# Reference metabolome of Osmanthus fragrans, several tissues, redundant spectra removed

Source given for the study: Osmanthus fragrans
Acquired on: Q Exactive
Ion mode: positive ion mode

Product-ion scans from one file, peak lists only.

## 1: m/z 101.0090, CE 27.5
strong (>30%): 56.9657 101.0089
medium (5-30%): 55.0551 60.9586 70.9813 79.0186 83.0151 83.0499 88.0238 98.9759

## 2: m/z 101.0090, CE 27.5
strong (>30%): 56.9657 101.0089
medium (5-30%): 55.0551 60.9586 70.9813 79.0186 83.0151 83.0499 88.0238 98.9759

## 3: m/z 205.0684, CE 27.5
strong (>30%): 205.0686
weak (<5%): 69.9184 69.9225 193.0400

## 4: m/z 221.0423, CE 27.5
strong (>30%): 221.0425
medium (5-30%): 96.9945 105.8815 123.9295

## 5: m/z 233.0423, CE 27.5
strong (>30%): 69.5368
medium (5-30%): 53.7924 64.7213 86.0967 96.9275 98.2135 102.2066 143.6815 159.4225 161.4703

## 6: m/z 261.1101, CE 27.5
strong (>30%): 261.1101
medium (5-30%): 69.9984
weak (<5%): 65.0596 229.0327 243.9687

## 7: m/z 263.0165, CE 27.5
strong (>30%): 263.0164
medium (5-30%): 101.0087 139.0356 161.0297 183.1803

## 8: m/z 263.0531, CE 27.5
strong (>30%): 143.0188 161.0299 173.0299
medium (5-30%): 85.0294

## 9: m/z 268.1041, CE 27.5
strong (>30%): 136.0619
medium (5-30%): 268.1041

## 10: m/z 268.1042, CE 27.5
strong (>30%): 136.0620
medium (5-30%): 268.1044

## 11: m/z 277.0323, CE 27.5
strong (>30%): 114.0553 119.0192 277.0323
medium (5-30%): 84.0815 101.0089 143.0187 157.0348 161.0292 205.0560 223.0663

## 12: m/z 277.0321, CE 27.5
strong (>30%): 277.0323
medium (5-30%): 59.9103 102.9112 143.0051

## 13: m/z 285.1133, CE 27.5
strong (>30%): 285.1133
weak (<5%): 56.9656 71.0421 73.0290 95.0859 97.0288 105.0702 121.1013 147.0441 150.0550

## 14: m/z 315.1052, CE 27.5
strong (>30%): 315.1051
weak (<5%): 71.0499 85.0290 85.0654 98.9759 135.0443 137.0603 153.0534 153.0656 223.0739

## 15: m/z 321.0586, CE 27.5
strong (>30%): 111.0555 114.8931 116.8913 138.9387 141.0660 159.0768 189.0249 207.7622 260.9982 321.0584

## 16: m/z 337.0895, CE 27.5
strong (>30%): 337.0892
medium (5-30%): 69.3490
weak (<5%): 62.8825 82.4265 98.2152 103.4685 118.2238 136.1991 140.6470 286.4221

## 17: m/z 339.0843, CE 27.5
strong (>30%): 339.0816
medium (5-30%): 192.0449 197.0760 206.2417

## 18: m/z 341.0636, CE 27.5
strong (>30%): 85.0292 137.0600 194.0715 225.0641 341.0642
medium (5-30%): 69.0346 71.0500 97.0287 98.9760 251.0673

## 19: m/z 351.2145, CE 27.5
strong (>30%): 351.2142
weak (<5%): 69.9888 91.0546 97.0288 137.0596 145.0287 146.0319 177.0548 178.0585 333.2048

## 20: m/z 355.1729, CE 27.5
strong (>30%): 355.1729
weak (<5%): 70.0353 121.0649 137.0598 201.0377

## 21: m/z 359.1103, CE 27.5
strong (>30%): 359.1117
medium (5-30%): 69.8808 119.0190 258.9977
weak (<5%): 109.0276

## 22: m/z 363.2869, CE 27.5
strong (>30%): 363.2870
weak (<5%): 70.8317

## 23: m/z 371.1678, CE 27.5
strong (>30%): 371.1679
weak (<5%): 69.3314 209.1152

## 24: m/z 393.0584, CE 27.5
strong (>30%): 393.0600
medium (5-30%): 58.9024 129.1737 152.9184

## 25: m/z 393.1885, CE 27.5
strong (>30%): 393.1887
weak (<5%): 70.0659 85.0652 91.0547 97.0289 98.9759 137.0601 163.0391 177.0558 203.0526

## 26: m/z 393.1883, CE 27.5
strong (>30%): 393.1887
weak (<5%): 69.4042 137.0598

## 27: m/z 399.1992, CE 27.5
strong (>30%): 399.1991
weak (<5%): 81.0706 91.0549 93.0705 121.0652 122.0681 161.1323 237.1340 238.0713 255.1452

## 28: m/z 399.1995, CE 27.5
strong (>30%): 399.1994
weak (<5%): 69.0342 93.0704 99.0447 105.0703 121.0656 133.1014 161.0961 179.1069 237.1463

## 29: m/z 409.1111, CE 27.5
strong (>30%): 409.1115
weak (<5%): 55.6888 59.3757 65.7747 71.5748 85.0290 122.5998 143.0191 219.3976 239.4540

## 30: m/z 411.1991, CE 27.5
strong (>30%): 411.1991
weak (<5%): 55.0550 70.9515 81.0705 84.0813 85.0290 95.0863 107.0860 137.0595 203.0529

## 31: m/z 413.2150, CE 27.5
strong (>30%): 413.2152
weak (<5%): 69.0343 81.0705 85.0291 105.0706 121.0650 137.0600 145.1017 251.1279 251.1622

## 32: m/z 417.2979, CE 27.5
strong (>30%): 417.2980
weak (<5%): 67.0549 69.0706 69.9046 69.9085 81.0707 87.0449 91.0541 93.0707 95.0863

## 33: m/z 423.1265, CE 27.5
strong (>30%): 423.1261
weak (<5%): 69.0346 85.0291 157.0348 408.4539

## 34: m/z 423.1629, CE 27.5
strong (>30%): 423.1671
medium (5-30%): 136.9405
weak (<5%): 69.9889 90.9196 189.8961

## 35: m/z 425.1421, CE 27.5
strong (>30%): 425.1420
weak (<5%): 72.0816 84.0813 85.0289 91.0551 121.0651 293.0998

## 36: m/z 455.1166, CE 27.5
strong (>30%): 455.1165
weak (<5%): 51.0209 78.0895 112.8962 165.8925

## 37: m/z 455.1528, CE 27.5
strong (>30%): 455.1529
weak (<5%): 70.0658 121.0653 165.0547 323.1093

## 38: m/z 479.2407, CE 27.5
strong (>30%): 67.0549 81.0704 84.9601 93.0704 95.0860 98.9759 109.1016 317.1779 359.1905 479.2406

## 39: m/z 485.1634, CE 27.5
strong (>30%): 485.1635
weak (<5%): 85.0290 121.0649 323.1068

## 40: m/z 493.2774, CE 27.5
strong (>30%): 493.2754
weak (<5%): 67.0549 81.0704 95.0860 107.0857 109.1015 119.0857 133.1014 191.1796 201.1636

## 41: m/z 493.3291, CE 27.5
strong (>30%): 493.3313
weak (<5%): 69.6099 81.0706 95.0863

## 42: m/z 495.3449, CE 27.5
strong (>30%): 495.3452
weak (<5%): 95.0861 477.3345

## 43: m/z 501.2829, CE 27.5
strong (>30%): 501.2824
weak (<5%): 67.0551 69.0707 79.0549 84.0815 105.0705 121.0652 128.1074 128.1183 445.2567

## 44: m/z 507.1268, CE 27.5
strong (>30%): 507.1275
medium (5-30%): 137.0600
weak (<5%): 74.9155 81.0706 91.0548 93.0705 95.0862 121.0655 121.1018 474.4078

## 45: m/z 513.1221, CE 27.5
strong (>30%): 513.1225
weak (<5%): 63.9600 69.0343 85.0291 97.0293 127.0396 143.0192 161.0301 185.0303 245.0515

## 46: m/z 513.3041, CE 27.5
strong (>30%): 513.3039
weak (<5%): 56.9657 81.0705 95.0862 109.1015 203.0536 453.1707 471.1810 492.3377 501.3383

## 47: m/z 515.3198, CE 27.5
strong (>30%): 515.3196
weak (<5%): 55.0550 67.0551 79.0550 85.0290 91.0552 93.0703 95.0860 265.2546 313.2732

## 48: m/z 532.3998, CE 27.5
strong (>30%): 532.3978
medium (5-30%): 55.0552 79.0550 91.0549 93.0704 95.0863 119.0858 121.1016 135.1172 137.0604

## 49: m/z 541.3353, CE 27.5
strong (>30%): 541.3351
weak (<5%): 67.0549 79.0550 81.0707 88.0766 93.0708 95.0865 256.2642 257.2659 311.2952

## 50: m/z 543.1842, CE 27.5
strong (>30%): 543.1808
weak (<5%): 70.0660 85.0288 91.0547 98.9755 137.0596 185.0423 203.0520 363.1167 411.1679

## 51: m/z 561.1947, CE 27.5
strong (>30%): 561.1949
weak (<5%): 70.0660 72.0817 84.0814 85.0289 159.0420 381.1173 399.1398 404.0037

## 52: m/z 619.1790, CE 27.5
strong (>30%): 619.1769
medium (5-30%): 137.0604
weak (<5%): 70.0657 97.0288 98.9757 147.0439 163.0386 164.0703 177.0556 237.0288

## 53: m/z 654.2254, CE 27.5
strong (>30%): 136.0619 268.1042

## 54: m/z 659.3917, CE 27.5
strong (>30%): 659.3926
weak (<5%): 205.0474 477.3393

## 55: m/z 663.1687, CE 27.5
strong (>30%): 663.1683
weak (<5%): 71.5658 76.1452 654.9412

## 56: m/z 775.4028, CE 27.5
strong (>30%): 775.4033
weak (<5%): 67.0549 81.0708 93.0704 95.0862 104.1076 107.0861 184.0741 335.2585 431.3807

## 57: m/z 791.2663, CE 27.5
strong (>30%): 261.1011 405.1438
medium (5-30%): 56.9656 203.0592 225.0796 243.0905 279.1116 339.0755 357.0856 423.1542

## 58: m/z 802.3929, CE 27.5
strong (>30%): 190.0864 288.0633
medium (5-30%): 98.9847 125.0001 164.0708 176.0708 208.0971 274.0480 394.1055 622.3137

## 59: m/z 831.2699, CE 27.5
strong (>30%): 163.0391 165.0548
medium (5-30%): 83.0498 135.0443 137.0599 151.0391
weak (<5%): 91.0548 145.0285 275.0918 325.0914

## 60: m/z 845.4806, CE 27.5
strong (>30%): 845.4821
weak (<5%): 67.0552 81.0342 81.0707 86.0970 93.0706 95.0858 135.1179 184.0739 551.2649

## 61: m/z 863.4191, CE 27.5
strong (>30%): 863.4185
weak (<5%): 425.1220 440.1460 441.1560 445.2553

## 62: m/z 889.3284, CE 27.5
strong (>30%): 137.0598 177.0548
medium (5-30%): 122.0365 145.0285 151.0755 165.0548 201.0548 355.1177 371.1491 889.3276

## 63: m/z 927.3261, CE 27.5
strong (>30%): 475.1577
medium (5-30%): 443.1316

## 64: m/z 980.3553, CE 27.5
strong (>30%): 312.1231 330.1338 358.1286 654.2183 800.2759
medium (5-30%): 163.0392 298.1075 372.1444 622.1922 980.3530

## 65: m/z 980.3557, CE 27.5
strong (>30%): 312.1232 330.1338 654.2186 800.2763
medium (5-30%): 163.0393 298.1070 358.1287 372.1443 622.1921 980.3538

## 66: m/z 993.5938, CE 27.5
strong (>30%): 184.0734
medium (5-30%): 86.0971 125.0001 518.3245
